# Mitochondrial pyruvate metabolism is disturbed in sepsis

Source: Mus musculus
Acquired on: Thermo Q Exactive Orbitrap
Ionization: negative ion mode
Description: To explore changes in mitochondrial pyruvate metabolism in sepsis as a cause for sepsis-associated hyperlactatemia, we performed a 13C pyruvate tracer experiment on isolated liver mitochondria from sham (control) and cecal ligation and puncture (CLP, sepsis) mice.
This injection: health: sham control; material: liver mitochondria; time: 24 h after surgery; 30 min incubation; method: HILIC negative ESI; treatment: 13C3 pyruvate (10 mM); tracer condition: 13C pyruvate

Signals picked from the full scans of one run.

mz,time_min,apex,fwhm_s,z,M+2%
284.259,33.48,5.6e5,10,-,-
429.368,33.48,1.5e6,29,-,-
861.543,33.48,4.7e5,6,-,-
592.363,33.50,4.6e5,26,2,-
283.273,33.52,1.1e6,15,-,-
698.440,33.53,5.5e5,122,-,-
528.474,33.57,2.1e6,53,-,-
506.378,33.57,1.8e6,131,-,-
346.284,33.57,9.3e5,5,-,-
736.517,33.58,6.8e6,17,1,-
445.352,33.59,1.6e6,124,-,-
345.280,33.61,5.1e6,153,-,-
331.265,33.61,4.8e6,88,-,-
738.525,33.62,7.1e5,17,-,-
446.356,33.62,4.7e5,86,-,-
96.169,33.63,9.8e5,14,-,-
96.281,33.63,6.3e5,17,-,-
96.170,33.64,1.5e6,17,-,-
697.437,33.64,1.1e6,123,-,-
377.271,33.65,1.1e6,263,1,-
586.450,33.65,4.7e5,17,-,-
130.944,33.67,1.4e7,5,-,-
332.269,33.67,8.9e5,85,-,-
509.432,33.67,5.1e5,26,1,-
310.281,33.68,1.8e6,21,-,-
507.371,33.68,4.8e5,117,-,-
570.521,33.69,4.7e5,52,1,-
841.499,33.69,5.4e6,20,1,16
405.302,33.72,1.2e7,285,-,-
309.278,33.73,9.2e6,21,-,-
820.509,33.73,1.3e6,21,-,-
427.320,33.73,7.2e5,21,1,-
505.374,33.74,6.5e6,158,-,-
90.836,33.74,1.8e6,20,-,-
90.836,33.74,1.2e6,20,-,-
90.948,33.74,7.5e5,20,-,-
346.284,33.75,1.0e6,12,-,-
99.009,33.75,7.3e5,5,-,-
808.511,33.79,6.1e5,40,-,-
819.506,33.81,6.3e6,21,-,-
99.009,33.81,6.5e5,4,-,-
406.306,33.82,2.6e6,265,-,-
794.503,33.82,1.5e6,23,-,-
346.284,33.84,8.8e5,7,-,-
762.532,33.84,8.8e5,26,-,-
452.384,33.84,6.3e5,21,1,-
492.405,33.85,7.1e5,18,1,-
695.464,33.86,7.5e5,38,-,-
564.474,33.86,5.2e5,34,-,-
793.500,33.88,3.2e6,22,-,-
87.045,33.89,1.4e7,3,-,-
578.490,33.90,1.0e6,38,1,-
770.503,33.91,3.4e6,20,1,-
130.944,33.94,1.2e7,5,-,-
769.500,33.95,6.9e6,20,-,-
212.070,33.95,6.2e5,18,-,-
367.356,33.95,5.5e5,32,-,-
887.561,33.99,7.8e5,24,-,-
85.029,33.99,6.8e5,3,-,-
529.477,33.99,6.8e5,48,-,-
468.452,34.04,5.3e5,48,-,-
147.030,34.04,5.0e5,6,-,-
212.080,34.05,4.8e5,40,-,-
145.014,34.10,6.0e5,35,-,-
141.017,34.13,1.2e7,12,-,-
130.944,34.17,1.1e7,3,-,-
169.017,34.17,1.8e6,42,-,-
202.108,34.18,8.1e5,40,-,-
147.030,34.21,5.2e5,16,-,-
87.045,34.22,1.4e7,3,-,-
141.055,34.25,4.7e5,4,-,-
96.960,34.28,1.1e6,37,-,-
117.056,34.28,9.2e5,39,-,-
108.996,34.29,2.4e6,52,-,-
87.045,34.33,1.4e7,9,-,-
234.975,34.33,2.7e6,44,1,39
186.973,34.35,4.7e5,20,-,-
147.030,34.37,5.4e5,2,-,-
94.981,34.38,7.2e5,30,-,-
174.113,34.38,4.7e5,38,-,-
87.045,34.43,1.4e7,5,-,-
130.944,34.43,1.0e7,23,-,-
161.045,34.43,6.1e6,881,-,-
147.030,34.43,5.2e5,12,-,-
212.070,34.43,4.7e5,3,-,-
172.958,34.44,5.2e5,16,-,-
308.146,34.46,4.5e5,25,-,-
116.928,34.48,5.3e6,35,-,-
113.022,34.48,3.9e6,29,1,-
185.043,34.48,1.1e6,25,-,-
155.002,34.49,1.9e6,25,-,-
99.009,34.49,9.4e5,83,-,-
183.027,34.49,5.5e5,23,-,-
318.226,34.49,4.9e5,54,-,-
302.232,34.50,4.9e5,38,-,-
204.970,34.52,4.9e5,12,-,-
87.045,34.53,1.3e7,3,-,-
99.006,34.53,1.3e6,25,-,-
169.012,34.53,7.3e5,24,-,-
181.009,34.54,2.8e6,14,1,-
166.993,34.54,5.3e5,12,-,-
235.017,34.55,7.7e5,11,-,-
127.001,34.57,1.1e7,12,-,-
112.985,34.57,1.1e6,32,-,-
246.980,34.57,9.9e5,10,-,-
169.048,34.58,3.6e6,29,-,-
116.972,34.58,7.6e5,22,-,-
87.045,34.59,1.3e7,5,-,-
303.003,34.59,1.4e6,9,-,-
251.050,34.59,1.2e6,21,-,-
141.014,34.59,7.1e5,10,-,-
157.012,34.59,5.5e5,28,-,-
385.006,34.59,5.5e5,9,-,-
155.032,34.59,4.7e5,24,-,-
143.991,34.59,4.6e5,27,-,-
263.011,34.60,5.0e6,13,1,-
277.027,34.60,1.6e6,12,1,-
330.998,34.60,1.5e6,11,1,-
248.996,34.60,1.1e6,10,-,-
317.019,34.60,8.0e5,8,-,-
127.001,34.62,1.1e7,8,1,-
345.013,34.62,4.9e6,13,1,-
333.052,34.62,9.4e5,15,1,-
359.029,34.62,5.1e5,10,-,-
276.990,34.62,4.8e5,17,-,-
291.006,34.63,4.3e6,18,-,-
209.004,34.63,2.6e6,24,1,30
413.001,34.63,6.5e5,10,-,-
649.029,34.64,4.5e5,10,-,-
427.017,34.65,2.1e6,12,-,-
485.023,34.65,9.1e5,12,1,-
567.027,34.65,7.9e5,13,1,-
537.016,34.65,7.2e5,14,-,-
142.020,34.66,6.5e6,28,-,-
143.021,34.66,1.3e6,27,-,-
415.056,34.66,6.0e5,13,-,-
141.020,34.67,8.1e5,5,-,-
373.008,34.68,2.9e6,16,1,-
306.025,34.68,2.3e6,17,1,-
509.021,34.68,6.2e5,11,1,-
715.037,34.68,5.1e5,13,1,-
127.996,34.69,5.1e5,24,-,-
87.045,34.69,1.1e7,6,-,-
127.001,34.69,9.8e6,3,-,-
551.031,34.69,2.2e6,13,1,4
633.035,34.69,1.0e6,12,1,-
387.024,34.70,1.3e7,16,1,2
469.028,34.70,5.8e6,14,1,4
455.012,34.70,1.4e6,14,-,-
130.944,34.81,7.4e6,4,-,-
127.001,34.83,7.9e6,5,-,-
87.045,34.84,1.0e7,8,-,-
141.020,34.84,8.4e5,8,-,-
130.944,34.89,7.9e6,3,-,-
320.995,34.89,6.0e5,21,-,-
447.033,34.91,7.9e5,18,-,-
299.004,34.92,1.4e6,4,-,-
365.030,34.94,1.6e6,18,1,15
462.088,34.96,1.0e6,19,-,-
87.045,34.99,8.4e6,2,-,-
283.027,34.99,4.9e6,20,1,14
202.026,34.99,2.5e6,23,-,-
156.991,35.01,2.0e6,45,-,-
284.027,35.01,4.8e5,18,1,-
399.978,35.05,5.7e5,87,-,-
203.023,35.06,2.7e6,21,1,-
269.012,35.06,7.3e5,20,-,-
187.009,35.07,1.5e6,23,1,-
381.007,35.07,9.5e5,27,1,-
116.928,35.09,3.5e6,5,-,-
173.104,35.11,4.5e5,13,-,-
359.012,35.18,6.2e5,20,-,-
398.980,35.18,5.3e5,72,-,-
299.004,35.19,4.2e6,32,1,2
189.979,35.19,1.2e6,31,-,-
374.990,35.19,7.8e5,26,-,-
189.008,35.19,7.4e5,25,-,-
116.928,35.20,4.1e6,15,-,-
202.987,35.20,2.4e6,44,1,-
235.998,35.20,1.5e6,23,-,-
284.989,35.20,5.1e5,32,-,-
230.979,35.26,7.6e5,32,-,-
219.007,35.26,4.5e5,32,-,-
263.992,35.27,4.3e6,27,1,-
221.982,35.27,2.9e6,27,-,-
231.978,35.27,8.9e5,31,1,-
99.009,35.27,7.4e5,5,-,-
220.995,35.27,6.6e5,33,-,-
207.967,35.27,1.7e6,27,-,-
249.977,35.29,2.9e6,27,-,-
232.974,35.30,1.2e7,31,1,1
393.961,35.33,1.2e6,48,1,-
314.977,35.33,9.9e5,31,-,-
291.987,35.33,8.1e5,29,-,-
218.959,35.33,5.6e5,28,-,-
392.963,35.37,7.6e5,45,-,-
201.957,35.37,4.8e5,33,-,-
115.921,35.53,1.4e7,12,-,-
158.939,35.53,4.8e6,30,-,-
99.009,35.54,7.5e5,17,-,-
